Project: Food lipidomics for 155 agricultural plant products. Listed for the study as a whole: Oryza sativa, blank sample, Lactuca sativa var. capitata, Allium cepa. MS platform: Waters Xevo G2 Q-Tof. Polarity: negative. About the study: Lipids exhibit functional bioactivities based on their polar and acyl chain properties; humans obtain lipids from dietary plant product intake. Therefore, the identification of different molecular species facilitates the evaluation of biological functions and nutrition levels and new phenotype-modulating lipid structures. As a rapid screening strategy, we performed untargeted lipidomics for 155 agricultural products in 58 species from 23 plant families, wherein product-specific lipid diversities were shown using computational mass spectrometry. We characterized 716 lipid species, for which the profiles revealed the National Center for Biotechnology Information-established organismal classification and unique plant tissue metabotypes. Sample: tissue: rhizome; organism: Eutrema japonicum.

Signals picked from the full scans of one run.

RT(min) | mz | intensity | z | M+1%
1.44 | 123.055 | 1.3e2 | - | -
1.45 | 474.275 | 3.5e2 | - | -
1.45 | 562.315 | 1.6e2 | - | -
1.45 | 125.871 | 2.4e2 | - | -
1.45 | 141.867 | 1.3e2 | - | -
1.46 | 299.870 | 2.4e2 | - | -
1.46 | 148.050 | 1.2e2 | - | -
1.46 | 187.861 | 2.0e2 | - | -
1.47 | 322.715 | 4.1e2 | - | -
1.47 | 324.720 | 2.4e2 | - | -
1.47 | 134.896 | 2.0e2 | - | -
1.47 | 146.941 | 1.2e2 | - | -
1.47 | 146.967 | 1.2e2 | - | -
1.47 | 257.824 | 5.3e2 | - | -
1.47 | 263.886 | 2.6e2 | - | -
1.47 | 341.909 | 3.2e2 | - | -
1.47 | 148.054 | 2.1e2 | - | -
1.48 | 100.936 | 4.6e2 | - | -
1.49 | 243.897 | 1.7e2 | - | -
1.49 | 259.820 | 4.3e2 | - | -
1.49 | 162.837 | 3.5e2 | - | -
1.49 | 135.020 | 1.8e2 | - | -
1.50 | 195.810 | 2.9e2 | - | -
1.50 | 197.811 | 4.2e2 | - | -
1.50 | 144.881 | 2.0e2 | - | -
1.50 | 146.968 | 2.0e2 | - | -
1.51 | 134.035 | 3.8e2 | - | -
1.51 | 168.890 | 1.4e2 | - | -
1.51 | 303.937 | 2.9e2 | - | -
1.51 | 169.875 | 1.4e2 | - | -
1.52 | 118.923 | 3.2e2 | - | -
1.52 | 299.205 | 2.4e2 | - | -
1.52 | 196.877 | 1.2e2 | - | -
1.52 | 214.883 | 1.3e2 | - | -
1.53 | 320.715 | 4.5e2 | - | -
1.53 | 101.931 | 1.3e2 | - | -
1.54 | 144.872 | 2.8e2 | - | -
1.54 | 243.903 | 2.3e2 | - | -
1.54 | 210.949 | 2.2e2 | - | -
1.55 | 158.976 | 3.6e2 | - | -
1.55 | 318.717 | 1.4e2 | - | -
1.55 | 223.845 | 4.6e2 | - | -
1.55 | 125.874 | 1.9e2 | - | -
1.55 | 142.881 | 1.6e2 | - | -
1.55 | 107.024 | 2.5e2 | - | -
1.56 | 197.806 | 5.4e2 | - | -
1.56 | 162.838 | 2.0e2 | - | -
1.56 | 259.828 | 1.9e2 | - | -
1.56 | 146.969 | 1.5e2 | - | -
1.57 | 399.921 | 2.3e2 | - | -
1.57 | 144.925 | 1.6e2 | - | -
1.57 | 305.936 | 1.8e2 | - | -
1.58 | 322.712 | 3.3e2 | - | -
1.58 | 243.901 | 2.4e2 | - | -
1.58 | 134.893 | 1.2e2 | - | -
1.59 | 255.826 | 4.9e2 | - | -
1.59 | 116.929 | 2.5e2 | - | -
1.59 | 223.842 | 2.2e2 | - | -
1.59 | 160.841 | 3.0e2 | - | -
1.60 | 199.803 | 3.6e2 | - | -
1.60 | 134.866 | 1.6e2 | - | -
1.60 | 180.843 | 5.6e2 | - | -
1.60 | 326.709 | 1.7e2 | - | -
1.60 | 141.866 | 1.4e2 | - | -
1.61 | 303.939 | 4.4e2 | - | -
1.61 | 182.838 | 2.0e2 | - | -
1.61 | 164.839 | 1.3e2 | - | -
1.62 | 322.719 | 5.5e2 | - | -
1.62 | 339.919 | 1.6e2 | - | -
1.62 | 107.030 | 1.5e2 | - | -
1.63 | 223.834 | 1.8e2 | - | -
1.63 | 148.051 | 1.3e2 | - | -
1.64 | 299.205 | 2.5e2 | - | -
1.64 | 101.938 | 1.3e2 | - | -
1.65 | 255.822 | 4.8e2 | - | -
1.65 | 141.871 | 1.4e2 | - | -
1.65 | 109.040 | 5.7e2 | - | -
1.65 | 187.863 | 2.8e2 | - | -
1.66 | 257.823 | 4.4e2 | - | -
1.66 | 134.036 | 2.6e2 | - | -
1.66 | 295.041 | 1.2e2 | - | -
1.66 | 144.882 | 3.4e2 | - | -
1.67 | 225.798 | 1.3e2 | - | -
1.67 | 195.809 | 5.8e2 | - | -
1.67 | 130.045 | 1.8e2 | - | -
1.68 | 324.713 | 2.4e2 | - | -
1.68 | 261.889 | 4.6e2 | - | -
1.68 | 146.879 | 2.6e2 | - | -
1.68 | 213.874 | 2.3e2 | - | -
1.68 | 144.923 | 2.2e2 | - | -
1.68 | 223.841 | 1.7e2 | - | -
1.69 | 210.953 | 1.5e2 | - | -
1.69 | 189.862 | 1.7e2 | - | -
1.70 | 121.041 | 2.2e2 | - | -
1.70 | 162.836 | 2.6e2 | - | -
1.70 | 158.978 | 3.7e2 | - | -
1.70 | 320.718 | 3.3e2 | - | -
1.70 | 305.939 | 1.4e2 | - | -
1.71 | 322.712 | 5.0e2 | - | -
1.71 | 297.863 | 1.7e2 | - | -
1.72 | 137.011 | 2.4e2 | - | -
1.72 | 182.836 | 1.5e2 | - | -
1.72 | 148.052 | 1.4e2 | - | -
1.73 | 322.716 | 5.2e2 | - | -
1.73 | 476.277 | 4.1e2 | - | -
1.73 | 199.804 | 3.4e2 | - | -
1.73 | 299.206 | 2.0e2 | - | -
1.74 | 324.721 | 2.5e2 | - | -
1.75 | 195.813 | 4.6e2 | - | -
1.75 | 255.822 | 5.4e2 | - | -
1.76 | 210.947 | 2.3e2 | - | -
1.76 | 257.821 | 5.1e2 | - | -
1.76 | 189.859 | 2.0e2 | - | -
1.77 | 199.809 | 4.2e2 | - | -
1.77 | 142.885 | 3.8e2 | - | -
1.77 | 303.941 | 1.8e2 | - | -
1.77 | 341.916 | 1.3e2 | - | -
1.77 | 187.859 | 1.8e2 | - | -
1.77 | 191.022 | 4.9e2 | - | -
1.77 | 261.897 | 2.8e2 | - | -
1.77 | 148.044 | 1.6e2 | - | -
1.78 | 195.809 | 4.8e2 | - | -
1.78 | 299.873 | 1.9e2 | - | -
1.78 | 200.856 | 5.6e2 | - | -
1.78 | 257.817 | 3.9e2 | - | -
1.79 | 118.926 | 1.6e2 | - | -
1.79 | 119.023 | 1.7e2 | - | -
1.79 | 322.713 | 4.1e2 | - | -
1.79 | 339.203 | 2.9e2 | - | -
1.79 | 263.889 | 2.9e2 | - | -
1.79 | 136.054 | 1.2e2 | - | -
1.81 | 195.813 | 4.6e2 | - | -
1.83 | 255.825 | 5.2e2 | - | -
1.83 | 257.822 | 2.9e2 | - | -
1.84 | 199.802 | 2.7e2 | - | -
1.84 | 144.919 | 1.6e2 | - | -
1.85 | 223.841 | 2.4e2 | - | -
1.85 | 324.707 | 2.0e2 | - | -
1.85 | 158.972 | 3.7e2 | - | -
1.85 | 162.844 | 2.1e2 | - | -
1.85 | 146.878 | 1.8e2 | - | -
1.85 | 121.038 | 1.6e2 | - | -
1.85 | 134.896 | 1.6e2 | - | -
1.86 | 109.038 | 4.6e2 | - | -
1.86 | 116.927 | 2.1e2 | - | -
1.86 | 303.940 | 2.0e2 | - | -
1.86 | 255.827 | 3.4e2 | - | -
1.86 | 144.924 | 1.9e2 | - | -
1.88 | 195.814 | 3.8e2 | - | -
1.88 | 299.207 | 3.4e2 | - | -
1.88 | 191.022 | 2.6e2 | - | -
1.88 | 107.027 | 1.6e2 | - | -
1.89 | 123.057 | 2.2e2 | - | -
1.90 | 148.051 | 1.9e2 | - | -
1.90 | 255.823 | 5.3e2 | - | -
1.91 | 121.043 | 2.5e2 | - | -
1.91 | 130.039 | 1.9e2 | - | -
1.91 | 187.864 | 1.9e2 | - | -
1.91 | 225.801 | 2.2e2 | - | -
1.93 | 158.978 | 4.6e2 | - | -
1.93 | 322.721 | 4.5e2 | - | -
1.93 | 452.279 | 4.3e2 | - | -
1.93 | 162.835 | 2.0e2 | - | -
1.93 | 243.903 | 1.5e2 | - | -
1.94 | 109.044 | 2.4e2 | - | -
1.94 | 303.941 | 2.1e2 | - | -
1.94 | 263.891 | 2.8e2 | - | -
1.94 | 121.037 | 1.8e2 | - | -
1.94 | 109.036 | 1.4e2 | - | -
1.96 | 725.391 | 2.0e2 | - | -
1.96 | 261.892 | 3.5e2 | - | -
1.96 | 320.716 | 3.9e2 | - | -
1.97 | 142.882 | 3.5e2 | - | -
1.97 | 299.201 | 2.5e2 | - | -
1.97 | 144.924 | 1.8e2 | - | -
1.98 | 99.927 | 1.9e2 | - | -
1.99 | 109.041 | 5.2e2 | - | -
1.99 | 158.977 | 3.3e2 | - | -
1.99 | 160.842 | 3.2e2 | - | -
2.00 | 257.820 | 3.4e2 | - | -
2.01 | 134.894 | 1.3e2 | - | -
2.02 | 146.967 | 1.4e2 | - | -
2.02 | 118.924 | 1.3e2 | - | -
2.02 | 320.720 | 4.6e2 | - | -
2.02 | 566.354 | 3.6e2 | - | -
2.02 | 318.714 | 1.7e2 | - | -
2.02 | 142.881 | 1.6e2 | - | -
2.02 | 210.945 | 1.4e2 | - | -
2.03 | 144.882 | 5.6e2 | - | -
2.04 | 180.837 | 5.0e2 | - | -
2.04 | 162.841 | 2.4e2 | - | -
2.05 | 223.845 | 2.2e2 | - | -
2.05 | 160.842 | 1.9e2 | - | -
2.05 | 566.338 | 3.3e2 | - | -
2.05 | 191.018 | 1.9e2 | - | -
2.06 | 243.898 | 2.0e2 | - | -
2.06 | 146.968 | 1.4e2 | - | -
2.07 | 121.041 | 4.2e2 | - | -
2.07 | 101.935 | 1.9e2 | - | -
2.08 | 197.806 | 5.8e2 | - | -
2.08 | 199.804 | 4.1e2 | - | -
2.09 | 223.838 | 2.6e2 | - | -
2.09 | 341.046 | 2.4e2 | - | -
2.09 | 324.720 | 2.1e2 | - | -
2.09 | 299.875 | 1.6e2 | - | -
2.10 | 142.887 | 2.4e2 | - | -
2.10 | 101.934 | 2.1e2 | - | -
2.11 | 162.844 | 3.4e2 | - | -
2.11 | 339.915 | 1.8e2 | - | -
2.11 | 257.823 | 4.0e2 | - | -
2.11 | 200.854 | 3.2e2 | - | -
2.12 | 144.924 | 2.8e2 | - | -
2.12 | 768.443 | 2.2e2 | - | -
2.12 | 159.977 | 1.5e2 | - | -
2.12 | 199.812 | 1.4e2 | - | -
2.13 | 109.039 | 3.6e2 | - | -
2.13 | 134.036 | 2.3e2 | - | -
2.13 | 263.891 | 2.0e2 | - | -
2.13 | 320.716 | 3.5e2 | - | -
2.13 | 134.897 | 1.6e2 | - | -
2.14 | 146.970 | 1.6e2 | - | -
2.14 | 288.762 | 1.6e2 | - | -
2.14 | 189.865 | 1.3e2 | - | -
2.14 | 613.396 | 1.6e2 | - | -
2.14 | 682.306 | 1.4e2 | - | -
2.15 | 297.872 | 2.7e2 | - | -
2.15 | 125.874 | 2.3e2 | - | -
2.15 | 142.883 | 2.1e2 | - | -
2.15 | 137.015 | 1.6e2 | - | -
2.15 | 144.924 | 1.6e2 | - | -
2.16 | 1058.656 | 3.3e2 | - | -
2.17 | 122.039 | 1.6e2 | - | -
2.17 | 602.350 | 1.6e2 | - | -
2.18 | 600.345 | 5.8e2 | - | -
2.18 | 678.373 | 2.8e2 | - | -
2.18 | 724.350 | 1.9e2 | - | -
2.19 | 628.373 | 4.1e2 | - | -
2.19 | 662.324 | 3.7e2 | - | -
2.19 | 299.202 | 1.7e2 | - | -
2.21 | 160.839 | 1.7e2 | - | -
2.22 | 199.810 | 1.6e2 | - | -
2.22 | 245.900 | 2.6e2 | - | -
2.22 | 137.038 | 2.4e2 | - | -
2.23 | 322.722 | 2.7e2 | - | -
2.23 | 144.881 | 2.5e2 | - | -
2.23 | 724.341 | 1.8e2 | - | -
2.23 | 627.354 | 4.4e2 | - | -
2.23 | 243.901 | 4.0e2 | - | -
2.23 | 320.715 | 2.8e2 | - | -
2.23 | 201.809 | 1.6e2 | - | -
2.23 | 322.712 | 3.5e2 | - | -
2.23 | 297.873 | 3.4e2 | - | -
2.23 | 160.847 | 1.8e2 | - | -
2.23 | 191.020 | 1.2e2 | - | -
2.24 | 551.344 | 2.0e2 | - | -
2.24 | 136.053 | 1.2e2 | - | -
2.24 | 130.044 | 2.6e2 | - | -
2.24 | 671.465 | 1.6e2 | - | -
2.25 | 148.055 | 1.6e2 | - | -
2.25 | 601.346 | 1.2e2 | - | -
2.25 | 197.814 | 4.8e2 | - | -
2.25 | 261.897 | 4.4e2 | - | -
2.25 | 627.362 | 3.8e2 | - | -
2.25 | 263.890 | 2.9e2 | - | -
2.25 | 189.860 | 1.2e2 | - | -
2.26 | 320.720 | 2.6e2 | - | -
2.26 | 133.014 | 2.3e2 | - | -
2.27 | 109.042 | 5.8e2 | - | -
2.28 | 243.903 | 2.7e2 | - | -
2.28 | 134.042 | 1.2e2 | - | -
2.28 | 259.814 | 2.4e2 | - | -
2.29 | 144.878 | 1.6e2 | - | -
2.29 | 199.807 | 4.7e2 | - | -
2.30 | 146.967 | 1.7e2 | - | -
2.30 | 263.886 | 4.1e2 | - | -
2.30 | 627.365 | 2.3e2 | - | -
2.30 | 203.875 | 1.9e2 | - | -
2.30 | 116.932 | 1.2e2 | - | -
2.31 | 197.813 | 5.8e2 | - | -
2.31 | 142.883 | 1.9e2 | - | -
2.31 | 210.954 | 1.5e2 | - | -
2.31 | 121.043 | 2.0e2 | - | -
2.32 | 160.843 | 1.3e2 | - | -
2.32 | 299.871 | 1.6e2 | - | -
2.33 | 320.718 | 4.2e2 | - | -
2.33 | 322.718 | 4.0e2 | - | -
2.33 | 299.210 | 1.9e2 | - | -
2.34 | 177.903 | 2.2e2 | - | -
2.34 | 220.849 | 1.4e2 | - | -
2.35 | 144.882 | 5.3e2 | - | -
2.35 | 322.713 | 4.6e2 | - | -
2.35 | 200.860 | 1.6e2 | - | -
2.35 | 297.873 | 4.1e2 | - | -
2.35 | 144.925 | 2.9e2 | - | -
2.35 | 168.993 | 2.7e2 | - | -
2.35 | 770.457 | 1.9e2 | - | -
2.35 | 160.841 | 1.9e2 | - | -
2.36 | 123.057 | 1.2e2 | - | -
2.36 | 611.379 | 2.3e2 | - | -
2.37 | 255.820 | 3.7e2 | - | -
2.37 | 299.205 | 3.4e2 | - | -
2.37 | 142.887 | 2.0e2 | - | -
2.37 | 160.847 | 2.0e2 | - | -
2.38 | 106.042 | 2.2e2 | - | -
2.38 | 200.864 | 1.4e2 | - | -
2.38 | 136.058 | 1.3e2 | - | -
2.38 | 257.820 | 3.1e2 | - | -
2.38 | 377.141 | 2.7e2 | - | -
2.38 | 318.723 | 1.6e2 | - | -
2.40 | 255.827 | 4.0e2 | - | -
2.40 | 109.039 | 3.5e2 | - | -
2.40 | 378.143 | 2.6e2 | - | -
2.40 | 225.800 | 1.6e2 | - | -
2.40 | 189.861 | 1.4e2 | - | -
2.41 | 118.921 | 1.9e2 | - | -
2.41 | 259.815 | 1.3e2 | - | -
2.41 | 320.717 | 2.8e2 | - | -
2.42 | 782.477 | 2.2e2 | 1 | 41
2.42 | 261.890 | 2.0e2 | - | -
2.42 | 162.842 | 3.0e2 | - | -
2.42 | 116.930 | 3.0e2 | - | -
2.43 | 297.871 | 3.1e2 | - | -
2.43 | 320.724 | 2.9e2 | - | -
2.43 | 243.898 | 2.3e2 | - | -
2.44 | 263.890 | 2.6e2 | - | -
2.44 | 187.860 | 2.5e2 | - | -
2.44 | 782.458 | 1.4e2 | - | -
2.44 | 261.896 | 3.0e2 | - | -
2.45 | 255.823 | 4.1e2 | - | -
2.45 | 318.720 | 2.3e2 | - | -
2.45 | 299.861 | 2.0e2 | - | -
2.45 | 144.884 | 2.4e2 | - | -
2.45 | 299.200 | 2.2e2 | - | -
2.45 | 195.812 | 4.8e2 | - | -
2.45 | 142.884 | 2.8e2 | - | -
2.46 | 130.039 | 2.6e2 | - | -
2.46 | 200.862 | 2.1e2 | - | -
2.47 | 134.038 | 3.5e2 | - | -
2.47 | 715.433 | 1.5e2 | - | -
2.47 | 196.882 | 1.5e2 | - | -
2.48 | 320.719 | 2.6e2 | - | -
2.48 | 123.057 | 1.4e2 | - | -
2.48 | 106.040 | 1.3e2 | - | -
2.49 | 257.817 | 4.9e2 | - | -
2.49 | 257.822 | 3.6e2 | - | -
2.49 | 261.888 | 2.6e2 | - | -
2.50 | 200.857 | 2.6e2 | - | -
2.50 | 142.880 | 2.5e2 | - | -
2.50 | 137.013 | 1.7e2 | - | -
2.50 | 263.893 | 3.2e2 | - | -
2.50 | 200.860 | 2.1e2 | - | -
2.51 | 182.835 | 2.0e2 | - | -
2.51 | 856.547 | 1.2e2 | - | -
2.51 | 746.461 | 5.8e2 | 1 | 74
2.51 | 101.935 | 2.4e2 | - | -
2.51 | 610.377 | 1.5e2 | - | -
2.52 | 144.921 | 1.6e2 | - | -
2.52 | 222.837 | 1.5e2 | - | -
2.52 | 220.842 | 2.4e2 | - | -
2.52 | 259.817 | 1.6e2 | - | -
2.53 | 299.869 | 3.1e2 | - | -
2.53 | 106.041 | 1.8e2 | - | -
2.54 | 257.821 | 4.3e2 | - | -
2.54 | 652.419 | 3.8e2 | - | -
2.54 | 320.716 | 2.9e2 | - | -
2.54 | 144.927 | 1.3e2 | - | -
2.55 | 261.896 | 4.8e2 | - | -
2.55 | 118.925 | 1.5e2 | - | -
2.55 | 399.929 | 1.2e2 | - | -
2.55 | 303.942 | 2.2e2 | - | -
2.56 | 130.035 | 2.6e2 | - | -
2.56 | 122.036 | 2.0e2 | - | -
2.56 | 671.463 | 1.7e2 | - | -
2.57 | 195.809 | 3.9e2 | - | -
2.57 | 199.806 | 3.4e2 | - | -
2.57 | 116.930 | 1.2e2 | - | -
2.57 | 153.869 | 1.2e2 | - | -
2.57 | 634.409 | 4.3e2 | - | -
2.57 | 263.889 | 1.7e2 | - | -
2.57 | 756.446 | 1.4e2 | - | -
2.58 | 261.890 | 2.8e2 | - | -
2.58 | 299.865 | 2.0e2 | - | -
2.59 | 144.923 | 1.7e2 | - | -
2.59 | 652.430 | 2.3e2 | - | -
2.59 | 225.798 | 2.1e2 | - | -
2.59 | 168.985 | 2.0e2 | - | -
2.60 | 162.840 | 2.6e2 | - | -
2.60 | 159.979 | 1.8e2 | - | -
2.60 | 142.882 | 1.6e2 | - | -
2.60 | 324.714 | 2.7e2 | - | -
2.60 | 299.204 | 1.8e2 | - | -
2.61 | 197.811 | 5.5e2 | - | -
2.61 | 255.823 | 4.3e2 | - | -
2.61 | 107.027 | 3.0e2 | - | -
2.61 | 320.717 | 5.0e2 | - | -
2.62 | 101.934 | 2.7e2 | - | -
2.62 | 144.923 | 2.9e2 | - | -
2.62 | 731.446 | 1.5e2 | - | -
2.62 | 671.466 | 2.8e2 | - | -
2.62 | 694.464 | 1.3e2 | - | -
